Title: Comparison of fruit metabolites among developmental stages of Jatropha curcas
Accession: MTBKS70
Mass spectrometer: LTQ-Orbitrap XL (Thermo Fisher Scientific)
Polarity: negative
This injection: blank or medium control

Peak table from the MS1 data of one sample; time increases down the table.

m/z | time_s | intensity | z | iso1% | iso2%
316.938 | 1033 | 4.2e4 | - | - | -
577.170 | 1033 | 2.8e4 | - | - | -
573.067 | 1035 | 5.4e4 | - | - | -
577.261 | 1035 | 4.6e4 | - | - | -
288.946 | 1035 | 3.9e4 | - | - | -
964.504 | 1035 | 3.8e4 | - | - | -
577.221 | 1037 | 4.3e4 | - | - | -
1163.676 | 1037 | 3.3e4 | - | - | -
198.995 | 1037 | 3.0e4 | - | - | -
577.144 | 1040 | 4.2e4 | - | - | -
197.936 | 1040 | 3.0e4 | - | - | -
180.973 | 1040 | 3.0e4 | - | - | -
577.126 | 1044 | 4.5e4 | - | - | -
188.695 | 1046 | 5.1e4 | - | - | -
348.085 | 1046 | 3.7e4 | - | - | -
577.304 | 1049 | 4.1e4 | - | - | -
577.410 | 1053 | 3.6e4 | - | - | -
1181.434 | 1055 | 3.2e4 | - | - | -
577.186 | 1056 | 5.8e4 | - | - | -
1100.679 | 1056 | 5.2e4 | - | - | -
836.355 | 1056 | 4.5e4 | - | - | -
964.503 | 1056 | 4.0e4 | - | - | -
510.075 | 1056 | 3.0e4 | - | - | -
577.161 | 1058 | 6.2e4 | - | - | -
254.938 | 1062 | 5.2e4 | - | - | -
577.059 | 1063 | 4.4e4 | - | - | -
577.108 | 1065 | 6.7e4 | - | - | -
348.109 | 1065 | 5.6e4 | - | - | -
185.001 | 1065 | 3.2e4 | - | - | -
577.198 | 1067 | 4.4e4 | - | - | -
478.058 | 1069 | 5.0e4 | - | - | -
220.962 | 1070 | 3.4e4 | - | - | -
577.396 | 1074 | 5.4e4 | - | - | -
661.387 | 1076 | 5.0e4 | - | - | -
385.081 | 1076 | 3.4e4 | - | - | -
447.081 | 1076 | 3.3e4 | - | - | -
188.732 | 1076 | 3.3e4 | - | - | -
577.408 | 1078 | 5.0e4 | - | - | -
577.509 | 1078 | 4.0e4 | - | - | -
577.446 | 1078 | 3.8e4 | - | - | -
188.706 | 1081 | 5.6e4 | - | - | -
836.355 | 1081 | 3.4e4 | - | - | -
917.335 | 1081 | 3.2e4 | - | - | -
348.087 | 1083 | 6.8e4 | - | - | -
348.089 | 1083 | 5.2e4 | - | - | -
715.221 | 1083 | 3.7e4 | - | - | -
791.734 | 1083 | 3.2e4 | - | - | -
1041.607 | 1085 | 4.9e4 | - | - | -
409.889 | 1085 | 3.3e4 | - | - | -
197.933 | 1086 | 3.2e4 | - | - | -
366.112 | 1086 | 2.8e4 | - | - | -
318.935 | 1088 | 3.5e4 | - | - | -
592.048 | 1090 | 4.8e4 | - | - | -
185.001 | 1090 | 3.2e4 | - | - | -
577.456 | 1092 | 3.9e4 | - | - | -
577.387 | 1092 | 3.9e4 | - | - | -
1163.676 | 1092 | 3.2e4 | - | - | -
288.946 | 1093 | 4.4e4 | - | - | -
892.313 | 1095 | 6.3e4 | - | - | -
412.100 | 1097 | 3.2e4 | - | - | -
417.092 | 1101 | 3.5e4 | - | - | -
577.190 | 1102 | 6.0e4 | - | - | -
577.171 | 1106 | 3.9e4 | - | - | -
577.258 | 1106 | 3.2e4 | - | - | -
577.246 | 1108 | 5.6e4 | - | - | -
385.081 | 1108 | 3.8e4 | - | - | -
128.959 | 1108 | 3.7e4 | - | - | -
327.802 | 1108 | 3.4e4 | - | - | -
577.135 | 1109 | 5.2e4 | - | - | -
577.154 | 1109 | 4.7e4 | - | - | -
364.891 | 1111 | 3.8e4 | - | - | -
715.220 | 1115 | 4.4e4 | - | - | -
314.949 | 1115 | 3.4e4 | - | - | -
592.048 | 1116 | 3.8e4 | - | - | -
197.935 | 1116 | 2.9e4 | - | - | -
1181.439 | 1118 | 4.9e4 | - | - | -
577.062 | 1118 | 4.6e4 | - | - | -
473.973 | 1118 | 3.4e4 | - | - | -
348.109 | 1124 | 6.0e4 | - | - | -
577.010 | 1124 | 4.9e4 | - | - | -
218.965 | 1124 | 4.1e4 | - | - | -
866.297 | 1124 | 3.1e4 | - | - | -
576.978 | 1127 | 6.0e4 | - | - | -
345.085 | 1127 | 3.6e4 | - | - | -
254.938 | 1129 | 4.9e4 | - | - | -
577.079 | 1131 | 5.7e4 | - | - | -
188.706 | 1131 | 5.0e4 | - | - | -
1099.676 | 1132 | 6.2e4 | - | - | -
128.959 | 1132 | 3.8e4 | - | - | -
220.965 | 1132 | 3.6e4 | - | - | -
178.977 | 1134 | 4.1e4 | - | - | -
207.931 | 1134 | 3.8e4 | - | - | -
829.316 | 1134 | 3.7e4 | - | - | -
1324.652 | 1134 | 2.9e4 | - | - | -
473.974 | 1136 | 4.1e4 | - | - | -
256.935 | 1136 | 3.8e4 | - | - | -
348.092 | 1138 | 5.8e4 | - | - | -
576.970 | 1138 | 4.2e4 | - | - | -
220.967 | 1138 | 2.9e4 | - | - | -
223.959 | 1141 | 6.2e4 | - | - | -
577.115 | 1141 | 5.5e4 | - | - | -
577.095 | 1141 | 4.8e4 | - | - | -
412.100 | 1141 | 4.3e4 | - | - | -
661.387 | 1143 | 4.9e4 | - | - | -
191.074 | 1143 | 4.9e4 | - | - | -
577.049 | 1143 | 4.0e4 | - | - | -
878.331 | 1143 | 3.7e4 | - | - | -
144.991 | 1145 | 5.6e4 | - | - | -
316.938 | 1145 | 5.4e4 | - | - | -
577.084 | 1145 | 3.8e4 | - | - | -
447.081 | 1145 | 3.8e4 | - | - | -
577.128 | 1145 | 3.6e4 | - | - | -
267.967 | 1147 | 4.2e4 | - | - | -
366.112 | 1147 | 3.8e4 | - | - | -
952.074 | 1147 | 3.6e4 | - | - | -
197.933 | 1147 | 2.9e4 | - | - | -
576.953 | 1150 | 5.2e4 | - | - | -
1136.658 | 1150 | 4.6e4 | - | - | -
836.356 | 1150 | 4.5e4 | - | - | -
314.949 | 1150 | 3.8e4 | - | - | -
577.168 | 1152 | 6.6e4 | - | - | -
348.088 | 1152 | 5.3e4 | - | - | -
222.963 | 1152 | 3.3e4 | - | - | -
577.027 | 1155 | 5.3e4 | - | - | -
220.966 | 1155 | 3.8e4 | - | - | -
649.363 | 1159 | 4.7e4 | - | - | -
256.935 | 1159 | 3.5e4 | - | - | -
867.291 | 1159 | 3.2e4 | - | - | -
576.974 | 1161 | 5.0e4 | - | - | -
1100.679 | 1161 | 4.2e4 | - | - | -
348.110 | 1166 | 6.7e4 | - | - | -
218.966 | 1166 | 4.5e4 | - | - | -
364.891 | 1166 | 4.3e4 | - | - | -
1323.652 | 1168 | 6.5e4 | - | - | -
1163.677 | 1168 | 3.8e4 | - | - | -
447.081 | 1168 | 3.4e4 | - | - | -
592.048 | 1170 | 5.0e4 | - | - | -
267.967 | 1170 | 4.9e4 | - | - | -
866.299 | 1170 | 4.8e4 | - | - | -
576.875 | 1170 | 3.1e4 | - | - | -
198.986 | 1171 | 7.0e4 | - | - | -
366.888 | 1171 | 3.2e4 | - | - | -
1041.603 | 1175 | 4.8e4 | - | - | -
878.332 | 1175 | 4.3e4 | - | - | -
577.107 | 1175 | 3.6e4 | - | - | -
1324.648 | 1177 | 3.8e4 | - | - | -
577.196 | 1178 | 5.2e4 | - | - | -
577.319 | 1178 | 4.9e4 | - | - | -
577.301 | 1178 | 3.4e4 | - | - | -
188.707 | 1184 | 5.6e4 | - | - | -
574.169 | 1184 | 5.4e4 | - | - | -
248.077 | 1184 | 3.5e4 | - | - | -
220.967 | 1184 | 3.2e4 | - | - | -
197.930 | 1185 | 3.0e4 | - | - | -
348.919 | 1185 | 2.9e4 | - | - | -
829.318 | 1189 | 4.2e4 | - | - | -
791.724 | 1189 | 3.7e4 | - | - | -
1042.613 | 1189 | 3.1e4 | - | - | -
348.088 | 1191 | 5.1e4 | - | - | -
878.332 | 1191 | 4.5e4 | - | - | -
412.100 | 1191 | 4.0e4 | - | - | -
649.364 | 1193 | 3.9e4 | - | - | -
188.734 | 1193 | 3.7e4 | - | - | -
1137.656 | 1194 | 2.8e4 | - | - | -
348.109 | 1196 | 5.1e4 | - | - | -
219.105 | 1196 | 3.5e4 | - | - | -
254.938 | 1198 | 3.8e4 | - | - | -
1181.433 | 1200 | 5.8e4 | - | - | -
316.938 | 1200 | 4.7e4 | - | - | -
577.036 | 1200 | 4.2e4 | - | - | -
178.977 | 1200 | 4.0e4 | - | - | -
577.023 | 1201 | 4.8e4 | - | - | -
577.163 | 1203 | 5.4e4 | - | - | -
577.011 | 1203 | 4.9e4 | - | - | -
866.298 | 1205 | 4.1e4 | - | - | -
188.706 | 1207 | 5.4e4 | - | - | -
577.212 | 1207 | 4.2e4 | - | - | -
577.072 | 1208 | 5.0e4 | - | - | -
321.173 | 1208 | 3.8e4 | - | - | -
304.099 | 1210 | 5.3e4 | - | - | -
700.209 | 1210 | 4.7e4 | - | - | -
188.680 | 1210 | 3.2e4 | - | - | -
577.237 | 1212 | 5.1e4 | - | - | -
577.175 | 1212 | 4.7e4 | - | - | -
577.099 | 1217 | 4.9e4 | - | - | -
218.965 | 1217 | 3.4e4 | - | - | -
1041.608 | 1217 | 3.4e4 | - | - | -
409.888 | 1219 | 4.3e4 | - | - | -
197.931 | 1219 | 3.3e4 | - | - | -
791.724 | 1219 | 3.1e4 | - | - | -
283.954 | 1221 | 5.8e4 | - | - | -
188.681 | 1221 | 3.2e4 | - | - | -
836.356 | 1223 | 4.8e4 | - | - | -
288.946 | 1223 | 4.6e4 | - | - | -
577.314 | 1223 | 2.9e4 | - | - | -
348.092 | 1224 | 6.6e4 | - | - | -
577.328 | 1228 | 4.0e4 | - | - | -
878.331 | 1228 | 3.8e4 | - | - | -
866.299 | 1228 | 3.4e4 | - | - | -
146.938 | 1230 | 5.5e4 | - | - | -
366.112 | 1230 | 3.3e4 | - | - | -
478.059 | 1233 | 4.8e4 | - | - | -
592.048 | 1233 | 3.7e4 | - | - | -
385.081 | 1233 | 3.6e4 | - | - | -
728.271 | 1233 | 3.1e4 | - | - | -
867.290 | 1235 | 3.3e4 | - | - | -
577.223 | 1237 | 3.9e4 | - | - | -
316.946 | 1237 | 3.3e4 | - | - | -
417.092 | 1238 | 2.9e4 | - | - | -
1099.676 | 1240 | 7.0e4 | - | - | -
1163.678 | 1242 | 3.0e4 | - | - | -
577.244 | 1246 | 4.1e4 | - | - | -
366.112 | 1246 | 3.8e4 | - | - | -
577.168 | 1246 | 3.5e4 | - | - | -
511.033 | 1247 | 5.8e4 | - | - | -
220.965 | 1247 | 3.7e4 | - | - | -
327.807 | 1247 | 3.5e4 | - | - | -
577.085 | 1247 | 3.2e4 | - | - | -
314.949 | 1247 | 3.2e4 | - | - | -
720.194 | 1247 | 3.1e4 | - | - | -
188.740 | 1249 | 3.4e4 | - | - | -
348.109 | 1251 | 6.1e4 | - | - | -
267.967 | 1253 | 5.0e4 | - | - | -
577.127 | 1253 | 4.2e4 | - | - | -
188.733 | 1253 | 2.9e4 | - | - | -
256.935 | 1254 | 5.3e4 | - | - | -
964.501 | 1254 | 4.8e4 | - | - | -
142.975 | 1254 | 4.8e4 | - | - | -
577.102 | 1256 | 5.4e4 | - | - | -
223.959 | 1258 | 6.3e4 | - | - | -
577.072 | 1258 | 4.0e4 | - | - | -
348.087 | 1260 | 5.2e4 | - | - | -
1324.645 | 1260 | 3.8e4 | - | - | -
592.049 | 1260 | 3.6e4 | - | - | -
364.891 | 1261 | 5.7e4 | - | - | -
350.104 | 1261 | 5.3e4 | - | - | -
316.938 | 1261 | 4.2e4 | - | - | -
241.056 | 1261 | 3.1e4 | - | - | -
188.691 | 1263 | 5.0e4 | - | - | -
649.364 | 1263 | 4.0e4 | - | - | -
577.266 | 1265 | 6.7e4 | - | - | -
412.100 | 1267 | 4.3e4 | - | - | -
577.232 | 1268 | 5.3e4 | - | - | -
577.080 | 1268 | 4.5e4 | - | - | -
577.111 | 1268 | 4.0e4 | - | - | -
188.678 | 1268 | 2.8e4 | - | - | -
483.029 | 1270 | 4.2e4 | - | - | -
348.091 | 1272 | 5.9e4 | - | - | -
577.099 | 1272 | 4.2e4 | - | - | -
577.044 | 1272 | 4.2e4 | - | - | -
1163.678 | 1272 | 3.3e4 | - | - | -
577.032 | 1272 | 3.3e4 | - | - | -
577.170 | 1274 | 5.2e4 | - | - | -
968.069 | 1274 | 3.1e4 | - | - | -
220.966 | 1274 | 3.1e4 | - | - | -
197.926 | 1274 | 2.9e4 | - | - | -
577.197 | 1277 | 4.4e4 | - | - | -
417.092 | 1277 | 3.8e4 | - | - | -
206.972 | 1277 | 3.4e4 | - | - | -
967.066 | 1279 | 6.0e4 | - | - | -
577.255 | 1281 | 6.5e4 | - | - | -
249.116 | 1283 | 3.7e4 | - | - | -
866.298 | 1284 | 4.7e4 | - | - | -
577.241 | 1288 | 4.9e4 | - | - | -
446.068 | 1288 | 4.6e4 | - | - | -
715.220 | 1288 | 4.5e4 | - | - | -
447.081 | 1288 | 3.7e4 | - | - | -
348.109 | 1290 | 5.4e4 | - | - | -
316.938 | 1290 | 4.3e4 | - | - | -
577.205 | 1290 | 3.9e4 | - | - | -
220.966 | 1290 | 3.8e4 | - | - | -
577.097 | 1293 | 4.1e4 | - | - | -
829.316 | 1295 | 5.1e4 | - | - | -
447.027 | 1295 | 4.8e4 | - | - | -
1100.678 | 1297 | 4.7e4 | - | - | -
573.067 | 1299 | 5.4e4 | - | - | -
198.979 | 1300 | 3.6e4 | - | - | -
300.998 | 1302 | 3.8e4 | - | - | -
351.100 | 1304 | 6.4e4 | - | - | -
791.694 | 1304 | 3.6e4 | - | - | -
197.922 | 1304 | 2.9e4 | - | - | -
577.076 | 1306 | 4.6e4 | - | - | -
1041.604 | 1306 | 4.4e4 | - | - | -
521.045 | 1307 | 3.9e4 | - | - | -
867.290 | 1307 | 3.0e4 | - | - | -
366.112 | 1309 | 3.6e4 | - | - | -
188.676 | 1311 | 3.2e4 | - | - | -
577.167 | 1313 | 4.7e4 | - | - | -
348.087 | 1313 | 4.2e4 | - | - | -
254.938 | 1313 | 3.2e4 | - | - | -
447.081 | 1314 | 3.3e4 | - | - | -
577.130 | 1316 | 3.7e4 | - | - | -
364.891 | 1318 | 4.8e4 | - | - | -
577.198 | 1321 | 4.8e4 | - | - | -
577.267 | 1323 | 5.1e4 | - | - | -
272.067 | 1323 | 3.9e4 | - | - | -
473.973 | 1323 | 3.8e4 | - | - | -
241.056 | 1325 | 4.1e4 | - | - | -
417.092 | 1325 | 3.9e4 | - | - | -
197.926 | 1325 | 3.7e4 | - | - | -
128.959 | 1325 | 3.1e4 | - | - | -
218.966 | 1330 | 4.7e4 | - | - | -
866.297 | 1330 | 3.5e4 | - | - | -
351.100 | 1332 | 6.3e4 | - | - | -
836.355 | 1332 | 5.2e4 | - | - | -
288.946 | 1334 | 6.9e4 | - | - | -
348.093 | 1334 | 6.1e4 | - | - | -
1041.600 | 1334 | 2.9e4 | - | - | -
577.231 | 1337 | 6.0e4 | - | - | -
1042.615 | 1337 | 4.6e4 | - | - | -
1163.676 | 1337 | 4.2e4 | - | - | -
715.219 | 1339 | 3.4e4 | - | - | -
577.212 | 1341 | 5.2e4 | - | - | -
577.181 | 1341 | 4.8e4 | - | - | -
577.088 | 1343 | 5.0e4 | - | - | -
867.289 | 1343 | 3.5e4 | - | - | -
577.015 | 1344 | 4.5e4 | 3 | 61 | -
304.098 | 1344 | 3.5e4 | - | - | -
720.195 | 1344 | 3.1e4 | - | - | -
366.112 | 1346 | 4.1e4 | - | - | -
267.967 | 1346 | 4.0e4 | - | - | -
447.027 | 1348 | 4.7e4 | - | - | -
1041.604 | 1348 | 4.2e4 | - | - | -
220.966 | 1348 | 3.7e4 | - | - | -
577.083 | 1350 | 3.5e4 | - | - | -
218.958 | 1352 | 4.3e4 | - | - | -
348.087 | 1353 | 4.6e4 | - | - | -
316.938 | 1353 | 4.5e4 | - | - | -
233.121 | 1353 | 3.7e4 | - | - | -
338.012 | 1353 | 3.2e4 | - | - | -
348.091 | 1357 | 6.0e4 | - | - | -
267.108 | 1357 | 4.1e4 | - | - | -
577.220 | 1359 | 4.5e4 | - | - | -
866.298 | 1359 | 4.4e4 | - | - | -
829.317 | 1359 | 4.3e4 | - | - | -
1042.609 | 1359 | 3.4e4 | - | - | -
577.035 | 1360 | 5.2e4 | - | - | -
964.505 | 1360 | 3.8e4 | - | - | -
188.679 | 1360 | 3.3e4 | - | - | -
1136.657 | 1362 | 6.6e4 | - | - | -
254.938 | 1362 | 5.6e4 | - | - | -
256.935 | 1362 | 4.3e4 | - | - | -
1041.635 | 1362 | 2.9e4 | - | - | -
185.001 | 1364 | 3.6e4 | - | - | -
348.093 | 1366 | 6.4e4 | - | - | -
188.719 | 1366 | 5.3e4 | - | - | -
577.031 | 1366 | 4.5e4 | - | - | -
576.914 | 1366 | 4.2e4 | - | - | -
715.221 | 1366 | 3.1e4 | - | - | -
173.081 | 1367 | 7.0e4 | - | - | -
577.226 | 1367 | 7.0e4 | - | - | -
592.048 | 1367 | 4.6e4 | - | - | -
878.332 | 1367 | 4.2e4 | - | - | -
867.291 | 1367 | 3.3e4 | - | - | -
180.973 | 1367 | 3.3e4 | - | - | -
649.363 | 1369 | 5.4e4 | - | - | -
700.208 | 1369 | 5.4e4 | - | - | -
188.707 | 1369 | 5.4e4 | - | - | -
446.068 | 1369 | 5.4e4 | - | - | -
267.967 | 1369 | 4.7e4 | - | - | -
577.202 | 1371 | 3.3e4 | - | - | -
188.707 | 1373 | 5.6e4 | - | - | -
577.271 | 1373 | 4.2e4 | - | - | -
348.109 | 1374 | 4.1e4 | - | - | -
350.104 | 1374 | 3.4e4 | - | - | -
577.160 | 1376 | 4.7e4 | - | - | -
576.983 | 1376 | 3.1e4 | - | - | -
577.177 | 1376 | 2.9e4 | - | - | -
385.081 | 1378 | 4.8e4 | - | - | -
577.136 | 1380 | 4.8e4 | - | - | -
577.212 | 1382 | 4.6e4 | - | - | -
300.998 | 1383 | 5.2e4 | - | - | -
316.946 | 1383 | 2.9e4 | - | - | -
1162.673 | 1385 | 5.7e4 | 1 | 82 | -
511.033 | 1385 | 5.2e4 | - | - | -
1100.680 | 1385 | 4.1e4 | - | - | -
577.309 | 1385 | 3.8e4 | - | - | -
892.313 | 1387 | 7.1e4 | - | - | -
348.109 | 1387 | 4.3e4 | - | - | -
220.965 | 1389 | 4.5e4 | - | - | -
254.938 | 1390 | 4.2e4 | - | - | -
349.098 | 1392 | 5.8e4 | - | - | -
478.058 | 1394 | 4.9e4 | - | - | -
829.316 | 1396 | 4.5e4 | - | - | -
346.086 | 1396 | 3.2e4 | - | - | -
188.735 | 1396 | 3.2e4 | - | - | -
338.011 | 1396 | 3.0e4 | - | - | -
304.100 | 1397 | 3.6e4 | - | - | -
715.219 | 1399 | 4.5e4 | - | - | -
964.503 | 1399 | 4.3e4 | - | - | -
1099.676 | 1403 | 6.2e4 | - | - | -
218.965 | 1403 | 3.6e4 | - | - | -
412.100 | 1403 | 3.4e4 | - | - | -
1324.649 | 1404 | 4.0e4 | - | - | -
577.238 | 1412 | 5.3e4 | - | - | -
577.188 | 1412 | 4.0e4 | - | - | -
282.069 | 1412 | 3.7e4 | - | - | -
720.193 | 1412 | 3.1e4 | - | - | -
577.044 | 1413 | 5.1e4 | - | - | -
316.946 | 1415 | 4.1e4 | - | - | -
